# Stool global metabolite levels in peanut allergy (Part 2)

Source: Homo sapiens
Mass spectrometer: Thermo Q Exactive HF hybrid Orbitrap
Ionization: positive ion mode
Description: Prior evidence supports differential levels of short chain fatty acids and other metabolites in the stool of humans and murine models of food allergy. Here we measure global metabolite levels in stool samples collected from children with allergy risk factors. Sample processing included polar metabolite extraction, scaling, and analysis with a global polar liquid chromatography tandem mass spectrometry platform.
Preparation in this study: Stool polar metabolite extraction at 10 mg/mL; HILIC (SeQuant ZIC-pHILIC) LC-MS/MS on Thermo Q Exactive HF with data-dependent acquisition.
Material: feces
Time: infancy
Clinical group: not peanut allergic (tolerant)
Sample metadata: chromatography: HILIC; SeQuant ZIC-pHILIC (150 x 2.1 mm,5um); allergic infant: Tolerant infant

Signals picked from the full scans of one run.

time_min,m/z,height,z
6.49,139.0183,1.3e5,-
6.52,286.1406,7.4e5,1
6.52,435.2006,7.0e5,-
6.52,445.2318,2.8e5,-
6.52,209.1579,2.7e5,-
6.52,187.1444,2.5e5,-
6.52,402.1890,2.5e5,-
6.52,260.1491,1.6e5,-
6.52,233.1040,1.5e5,-
6.52,302.1976,1.4e5,-
6.52,367.1592,1.4e5,-
6.52,210.0760,1.3e5,-
6.54,328.1401,3.2e5,-
6.54,144.9825,3.0e5,-
6.54,282.0992,2.9e5,-
6.54,171.1495,2.7e5,-
6.54,267.1213,2.6e5,-
6.54,458.2159,2.2e5,-
6.54,390.1851,1.5e5,-
6.54,152.0709,1.3e5,-
6.57,435.1967,8.3e5,-
6.57,131.0707,5.3e5,-
6.57,135.1019,5.1e5,-
6.57,210.1008,4.0e5,-
6.57,346.2239,3.8e5,-
6.57,895.3838,2.5e5,-
6.57,209.0481,2.3e5,-
6.57,302.1585,2.3e5,-
6.57,358.1622,2.1e5,-
6.57,256.1277,1.9e5,-
6.57,147.0656,1.9e5,-
6.57,226.1283,1.8e5,-
6.57,232.1728,1.4e5,-
6.57,126.0553,1.3e5,-
6.60,433.2347,7.5e5,1
6.60,192.0870,2.7e5,-
6.60,282.1018,2.4e5,-
6.60,132.1022,2.1e5,-
6.60,234.1328,1.6e5,-
6.62,185.0594,3.4e5,-
6.62,344.2048,2.3e5,-
6.62,358.1587,2.2e5,-
6.62,372.1781,2.0e5,-
6.62,394.1259,1.4e5,-
6.65,433.2383,7.1e5,1
6.65,894.3806,5.2e5,-
6.65,126.0225,4.4e5,-
6.65,255.1458,4.3e5,1
6.65,200.0918,4.0e5,-
6.65,87.0640,3.2e5,-
6.65,140.0710,3.1e5,-
6.65,392.1657,2.7e5,-
6.65,234.1341,2.7e5,-
6.65,253.0919,2.3e5,-
6.65,325.1740,2.1e5,-
6.65,167.0696,1.8e5,-
6.65,146.1177,1.5e5,-
6.65,264.0991,1.5e5,-
6.65,350.1306,1.3e5,-
6.67,159.1132,3.0e5,-
6.67,197.0923,3.0e5,-
6.67,256.1297,2.5e5,-
6.67,141.1026,2.2e5,-
6.67,253.0940,2.2e5,-
6.67,213.1235,1.7e5,-
6.67,233.1501,1.7e5,-
6.67,252.1442,1.7e5,-
6.67,146.0490,1.6e5,-
6.67,196.0829,1.5e5,-
6.69,227.1634,6.3e5,-
6.69,74.0608,4.7e5,-
6.69,104.0712,4.6e5,-
6.69,402.1849,2.9e5,1
6.69,257.1868,2.7e5,-
6.72,203.1028,7.7e5,1
6.72,255.1441,5.0e5,1
6.72,554.2435,4.6e5,-
6.72,178.1077,2.8e5,-
6.72,257.1848,2.7e5,-
6.72,173.0926,2.7e5,-
6.72,156.0659,2.6e5,-
6.72,201.0869,2.4e5,-
6.72,264.0967,2.4e5,-
6.72,344.2082,2.2e5,-
6.72,231.1134,2.0e5,-
6.72,174.0223,1.9e5,-
6.72,239.1384,1.8e5,-
6.72,167.0698,1.7e5,-
6.72,362.2304,1.6e5,-
6.72,118.0865,1.5e5,-
6.72,263.1227,1.5e5,-
6.72,192.0657,1.4e5,-
6.74,178.0727,4.7e5,-
6.74,159.0768,3.2e5,-
6.74,200.0922,3.2e5,-
6.74,100.0399,3.0e5,-
6.74,151.1233,2.9e5,-
6.74,185.1108,2.7e5,-
6.74,576.2258,2.6e5,-
6.74,261.1819,2.5e5,-
